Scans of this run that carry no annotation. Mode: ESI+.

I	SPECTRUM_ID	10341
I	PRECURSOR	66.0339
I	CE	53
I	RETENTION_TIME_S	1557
m/z	intensidad
62.7532	10
63.0817	7
66.0341	100

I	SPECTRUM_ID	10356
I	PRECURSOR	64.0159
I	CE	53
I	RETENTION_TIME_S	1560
m/z	intensidad
50.1608	63
57.6224	76
64.0187	100

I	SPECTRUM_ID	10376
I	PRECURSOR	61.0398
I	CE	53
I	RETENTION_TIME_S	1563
m/z	intensidad
61.0401	100
61.0785	1
61.0845	2

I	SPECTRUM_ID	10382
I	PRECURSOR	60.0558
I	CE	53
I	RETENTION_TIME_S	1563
m/z	intensidad
56.9470	1
60.0561	100

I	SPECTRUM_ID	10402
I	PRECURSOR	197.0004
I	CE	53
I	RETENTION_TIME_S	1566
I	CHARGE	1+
m/z	intensidad
57.5713	34
60.0671	30
72.9374	100
147.0303	42

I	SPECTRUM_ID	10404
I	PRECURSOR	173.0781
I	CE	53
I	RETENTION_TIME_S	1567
m/z	intensidad
52.9996	55
77.0491	72
86.0967	93
157.1134	73
166.2034	60
173.0783	100

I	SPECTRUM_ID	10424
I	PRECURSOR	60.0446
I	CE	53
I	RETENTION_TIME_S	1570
m/z	intensidad
60.0448	26
60.0561	100
60.0812	25

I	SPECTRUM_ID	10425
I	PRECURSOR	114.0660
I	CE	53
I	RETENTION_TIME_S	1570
m/z	intensidad
55.0547	15
56.0321	14
69.0704	21
114.0665	100

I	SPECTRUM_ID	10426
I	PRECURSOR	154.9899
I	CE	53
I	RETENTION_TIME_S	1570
m/z	intensidad
56.0176	51
67.9566	53
72.9372	100
97.0427	57

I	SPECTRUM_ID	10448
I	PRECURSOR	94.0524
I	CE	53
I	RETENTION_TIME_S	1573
m/z	intensidad
53.1470	48
53.2537	51
54.0343	100
73.2206	60
75.3950	63

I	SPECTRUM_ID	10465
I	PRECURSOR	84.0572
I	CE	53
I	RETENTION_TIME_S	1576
m/z	intensidad
56.0500	100
56.2654	40
71.7577	41

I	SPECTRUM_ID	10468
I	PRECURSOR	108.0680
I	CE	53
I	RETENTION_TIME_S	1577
m/z	intensidad
59.9921	72
75.1335	65
87.1435	100

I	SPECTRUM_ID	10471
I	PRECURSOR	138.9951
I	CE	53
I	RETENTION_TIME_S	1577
m/z	intensidad
65.2338	79
66.1986	84
77.3101	93
93.0452	100
112.7355	94

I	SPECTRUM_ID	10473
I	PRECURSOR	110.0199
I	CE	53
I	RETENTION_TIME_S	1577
m/z	intensidad
50.8198	89
89.5172	100

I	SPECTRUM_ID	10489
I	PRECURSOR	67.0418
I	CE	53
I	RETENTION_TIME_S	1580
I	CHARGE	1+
m/z	intensidad
66.0341	74
67.0294	100
67.0420	17

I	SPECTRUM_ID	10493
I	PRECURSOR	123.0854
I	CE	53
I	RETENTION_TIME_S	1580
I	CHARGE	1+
m/z	intensidad
53.0651	35
80.0497	88
95.8584	33
96.0448	100

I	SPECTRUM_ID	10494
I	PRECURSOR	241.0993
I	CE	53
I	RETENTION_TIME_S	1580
m/z	intensidad
84.0666	26
127.0126	92
128.0161	100
214.8898	33
241.0984	32

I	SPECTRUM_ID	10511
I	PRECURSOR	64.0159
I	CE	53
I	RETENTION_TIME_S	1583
m/z	intensidad
63.0408	43
63.5776	47
64.0185	100

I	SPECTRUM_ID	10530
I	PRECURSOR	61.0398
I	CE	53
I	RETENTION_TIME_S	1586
m/z	intensidad
59.0719	2
61.0401	100

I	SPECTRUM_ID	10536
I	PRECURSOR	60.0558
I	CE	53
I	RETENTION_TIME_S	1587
m/z	intensidad
60.0449	32
60.0561	100
60.0812	25

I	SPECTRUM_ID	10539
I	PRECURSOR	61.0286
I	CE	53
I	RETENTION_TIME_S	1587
m/z	intensidad
51.2151	100

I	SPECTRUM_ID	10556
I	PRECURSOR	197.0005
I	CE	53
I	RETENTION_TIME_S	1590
m/z	intensidad
53.1414	36
72.9372	100
89.0669	43
94.2297	38
97.5595	45
155.4637	51

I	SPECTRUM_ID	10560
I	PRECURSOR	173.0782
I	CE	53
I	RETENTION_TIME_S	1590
m/z	intensidad
71.6224	37
76.2682	38
76.9992	38
86.0967	100
119.7441	38
133.1951	47
173.0793	74

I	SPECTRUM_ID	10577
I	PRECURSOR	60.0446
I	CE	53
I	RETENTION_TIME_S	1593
m/z	intensidad
60.0448	32
60.0561	100
60.0812	23

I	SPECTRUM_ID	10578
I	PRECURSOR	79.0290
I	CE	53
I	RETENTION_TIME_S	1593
m/z	intensidad
52.0187	100

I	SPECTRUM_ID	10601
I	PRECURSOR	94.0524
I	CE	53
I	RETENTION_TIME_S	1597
m/z	intensidad
51.9569	98
53.4073	98
54.0343	100
65.0356	97
65.5575	87
67.2904	88

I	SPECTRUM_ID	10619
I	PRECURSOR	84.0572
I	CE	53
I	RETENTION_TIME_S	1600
m/z	intensidad
53.0401	28
56.0500	100
74.0968	38

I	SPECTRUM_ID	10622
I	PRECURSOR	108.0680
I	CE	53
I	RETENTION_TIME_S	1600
m/z	intensidad
65.7775	96
85.0204	100

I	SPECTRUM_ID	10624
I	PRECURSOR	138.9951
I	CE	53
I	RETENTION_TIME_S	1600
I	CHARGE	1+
m/z	intensidad
54.8277	91
55.5565	77
56.8692	80
64.7253	78
90.1353	100
93.3195	89
94.2004	95
115.6223	88

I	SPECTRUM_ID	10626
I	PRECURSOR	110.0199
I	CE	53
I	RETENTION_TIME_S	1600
m/z	intensidad
57.2256	78
77.3311	86
83.7535	85
90.9908	100

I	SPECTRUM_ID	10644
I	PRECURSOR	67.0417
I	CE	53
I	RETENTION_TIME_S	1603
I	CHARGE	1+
m/z	intensidad
53.8570	97
54.9997	100
55.5506	95
58.6248	85

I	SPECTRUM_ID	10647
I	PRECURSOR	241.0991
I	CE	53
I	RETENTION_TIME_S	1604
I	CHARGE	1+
m/z	intensidad
71.9296	34
127.0128	60
128.0162	100
176.1974	33

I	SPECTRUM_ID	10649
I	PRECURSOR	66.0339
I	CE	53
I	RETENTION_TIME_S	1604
m/z	intensidad
54.7675	5
66.0342	100

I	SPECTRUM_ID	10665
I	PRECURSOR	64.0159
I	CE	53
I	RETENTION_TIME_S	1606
m/z	intensidad
50.3576	60
53.1024	69
53.9326	68
61.3579	62
64.0184	100

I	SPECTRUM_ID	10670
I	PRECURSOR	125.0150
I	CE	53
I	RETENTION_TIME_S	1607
m/z	intensidad
53.1045	47
59.6869	41
76.2858	47
109.0458	51
119.4191	51
125.0158	100

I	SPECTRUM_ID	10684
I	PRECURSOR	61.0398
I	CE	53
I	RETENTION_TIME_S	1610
m/z	intensidad
52.5790	1
55.5246	2
61.0401	100

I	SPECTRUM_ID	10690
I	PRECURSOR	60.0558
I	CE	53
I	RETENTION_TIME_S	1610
m/z	intensidad
51.0110	1
60.0561	100

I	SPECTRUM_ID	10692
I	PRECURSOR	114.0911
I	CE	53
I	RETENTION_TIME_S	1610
m/z	intensidad
69.2924	30
114.0916	100

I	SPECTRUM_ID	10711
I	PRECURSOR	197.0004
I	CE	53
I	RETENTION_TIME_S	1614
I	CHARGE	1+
m/z	intensidad
67.7368	57
69.2279	58
72.9373	100
73.9383	62
85.1665	50
94.9604	57
110.1829	62
179.5031	60

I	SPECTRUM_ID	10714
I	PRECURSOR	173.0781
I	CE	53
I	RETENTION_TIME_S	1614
m/z	intensidad
50.4813	33
56.4124	34
58.1731	37
58.4311	35
85.1289	47
86.0963	100
106.6940	49
122.7191	40
135.7352	46
144.6944	46
149.5330	43

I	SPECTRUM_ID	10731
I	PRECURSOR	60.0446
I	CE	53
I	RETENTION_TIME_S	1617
m/z	intensidad
60.0448	49
60.0561	100
60.0812	27

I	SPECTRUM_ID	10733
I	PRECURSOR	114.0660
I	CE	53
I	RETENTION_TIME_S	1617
m/z	intensidad
64.5599	28
65.2564	26
73.7416	28
74.3799	30
94.3409	31
112.2684	32
114.0667	100

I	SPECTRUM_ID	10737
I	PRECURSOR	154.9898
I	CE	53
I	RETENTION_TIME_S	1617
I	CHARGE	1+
m/z	intensidad
51.7108	68
51.7410	78
53.3784	91
54.6302	74
57.1620	71
60.4950	72
68.1681	75
89.3512	81
99.5397	100
114.0915	89
152.0170	94

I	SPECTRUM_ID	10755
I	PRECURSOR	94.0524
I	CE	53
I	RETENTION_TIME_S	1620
m/z	intensidad
54.0342	100
57.2811	85
59.1269	87
65.4771	82

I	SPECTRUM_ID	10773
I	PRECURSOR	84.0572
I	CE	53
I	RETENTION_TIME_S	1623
m/z	intensidad
56.0498	100

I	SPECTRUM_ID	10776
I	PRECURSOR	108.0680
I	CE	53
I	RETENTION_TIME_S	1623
m/z	intensidad
57.9574	72
66.3614	73
72.5727	92
77.2757	80
89.0981	100

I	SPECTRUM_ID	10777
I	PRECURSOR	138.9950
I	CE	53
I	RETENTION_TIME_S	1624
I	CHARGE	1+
m/z	intensidad
58.7023	51
58.8848	59
88.1527	60
91.9492	67
117.1981	69
117.2071	100
121.0393	67
131.0350	67

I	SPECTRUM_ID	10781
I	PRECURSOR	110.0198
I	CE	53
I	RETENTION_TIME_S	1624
m/z	intensidad
53.3453	100

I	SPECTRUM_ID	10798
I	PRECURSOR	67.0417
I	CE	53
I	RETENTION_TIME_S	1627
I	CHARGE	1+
m/z	intensidad
52.2883	74
62.4989	70
67.0421	100

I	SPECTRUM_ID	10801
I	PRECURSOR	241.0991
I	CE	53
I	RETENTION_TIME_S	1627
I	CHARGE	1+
m/z	intensidad
71.9294	50
101.0415	34
127.0127	61
128.0163	100
241.1007	55

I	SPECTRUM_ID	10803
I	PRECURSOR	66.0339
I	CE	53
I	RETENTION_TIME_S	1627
m/z	intensidad
55.1859	6
57.4772	6
62.0628	7
66.0342	100

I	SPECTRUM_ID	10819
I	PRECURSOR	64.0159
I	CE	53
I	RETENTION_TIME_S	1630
m/z	intensidad
60.3632	71
64.0185	100

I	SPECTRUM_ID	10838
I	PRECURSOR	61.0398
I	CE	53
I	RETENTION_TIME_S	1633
m/z	intensidad
57.4703	1
61.0401	100

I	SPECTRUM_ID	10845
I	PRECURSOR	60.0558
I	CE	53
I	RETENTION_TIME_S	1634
m/z	intensidad
59.9970	1
60.0448	73
60.0561	100
60.0812	34

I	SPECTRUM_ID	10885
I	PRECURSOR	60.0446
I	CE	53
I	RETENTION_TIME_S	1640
m/z	intensidad
53.9540	1
60.0448	100

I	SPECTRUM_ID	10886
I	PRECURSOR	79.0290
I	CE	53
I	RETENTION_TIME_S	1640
m/z	intensidad
52.0187	100

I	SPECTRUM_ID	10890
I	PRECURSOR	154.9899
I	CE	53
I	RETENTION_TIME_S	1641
m/z	intensidad
54.2108	62
54.8202	73
65.5677	71
79.5876	90
80.7409	81
92.4933	100
113.0719	97

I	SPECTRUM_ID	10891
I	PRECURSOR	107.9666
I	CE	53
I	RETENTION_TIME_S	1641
m/z	intensidad
52.1159	90
52.6119	80
66.5067	86
87.2457	93
89.9058	100

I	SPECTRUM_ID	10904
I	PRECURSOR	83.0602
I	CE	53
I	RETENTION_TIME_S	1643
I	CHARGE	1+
m/z	intensidad
74.0967	63
83.0608	100

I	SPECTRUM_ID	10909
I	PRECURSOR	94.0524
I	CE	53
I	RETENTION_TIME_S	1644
m/z	intensidad
54.0343	100
58.7446	87
62.7782	84

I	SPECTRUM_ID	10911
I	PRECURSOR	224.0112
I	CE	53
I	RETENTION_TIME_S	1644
m/z	intensidad
55.9348	20
56.9427	99
72.9374	96
85.9502	6
89.0390	10
90.9479	28
113.9640	62
125.0158	100
128.0624	10
129.0709	7
131.9745	41
141.9600	9
154.0780	6
154.9903	10
159.9698	18
179.0635	8
182.9865	9
207.0584	14

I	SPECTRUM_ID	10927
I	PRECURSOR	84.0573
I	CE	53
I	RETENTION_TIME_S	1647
m/z	intensidad
56.0499	100
60.9763	60

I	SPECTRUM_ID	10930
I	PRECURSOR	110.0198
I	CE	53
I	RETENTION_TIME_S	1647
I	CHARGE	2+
m/z	intensidad
55.4294	65
56.8582	67
63.0234	87
63.9775	69
67.0140	74
81.0608	90
119.0311	78
215.7178	100

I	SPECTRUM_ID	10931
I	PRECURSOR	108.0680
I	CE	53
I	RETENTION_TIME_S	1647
m/z	intensidad
51.3361	74
65.2301	83
98.3714	100
99.4676	96
103.8663	94

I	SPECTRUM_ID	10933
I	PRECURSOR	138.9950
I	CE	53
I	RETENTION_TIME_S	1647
m/z	intensidad
50.3447	57
50.3662	56
56.4577	64
57.4002	61
63.8215	49
72.2255	64
73.5343	57
75.0822	63
79.5247	61
82.4417	75
88.1951	66
91.9521	100
136.0655	70

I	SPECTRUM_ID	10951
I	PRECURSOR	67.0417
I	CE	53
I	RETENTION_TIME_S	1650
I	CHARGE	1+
m/z	intensidad
62.7725	100

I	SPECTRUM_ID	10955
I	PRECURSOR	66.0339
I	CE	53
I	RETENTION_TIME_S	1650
m/z	intensidad
58.4626	5
66.0342	100

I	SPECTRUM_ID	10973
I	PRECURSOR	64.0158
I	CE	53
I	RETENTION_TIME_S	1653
m/z	intensidad
58.3816	100

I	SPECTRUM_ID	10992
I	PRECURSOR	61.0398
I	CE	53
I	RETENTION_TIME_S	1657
m/z	intensidad
52.9302	1
55.5333	1
61.0401	100

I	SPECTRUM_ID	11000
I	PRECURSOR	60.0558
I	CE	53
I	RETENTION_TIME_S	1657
m/z	intensidad
53.0483	1
60.0561	100

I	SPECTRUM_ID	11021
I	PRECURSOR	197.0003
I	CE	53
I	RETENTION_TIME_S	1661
m/z	intensidad
82.0913	82
91.9502	100
126.9726	83
141.1693	97

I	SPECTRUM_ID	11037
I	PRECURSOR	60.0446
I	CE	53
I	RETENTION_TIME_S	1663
m/z	intensidad
51.0687	1
60.0448	100

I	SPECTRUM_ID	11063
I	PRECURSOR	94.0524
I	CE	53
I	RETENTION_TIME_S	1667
m/z	intensidad
52.0186	52
54.0344	100
63.9872	40

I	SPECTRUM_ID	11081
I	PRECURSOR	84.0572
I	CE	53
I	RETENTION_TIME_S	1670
m/z	intensidad
56.0499	100
74.9744	26

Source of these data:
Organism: Rattus norvegicus
Acquired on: Thermo Q Exactive Orbitrap
Time: 3 weeks treatment
Material: serum
Treatment: vehicle (saline)
Health: control (group housed)
Run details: group: Control; chromatography: HILIC; SeQuant ZIC-HILIC (150 x 2.1mm,5um)
Dataset: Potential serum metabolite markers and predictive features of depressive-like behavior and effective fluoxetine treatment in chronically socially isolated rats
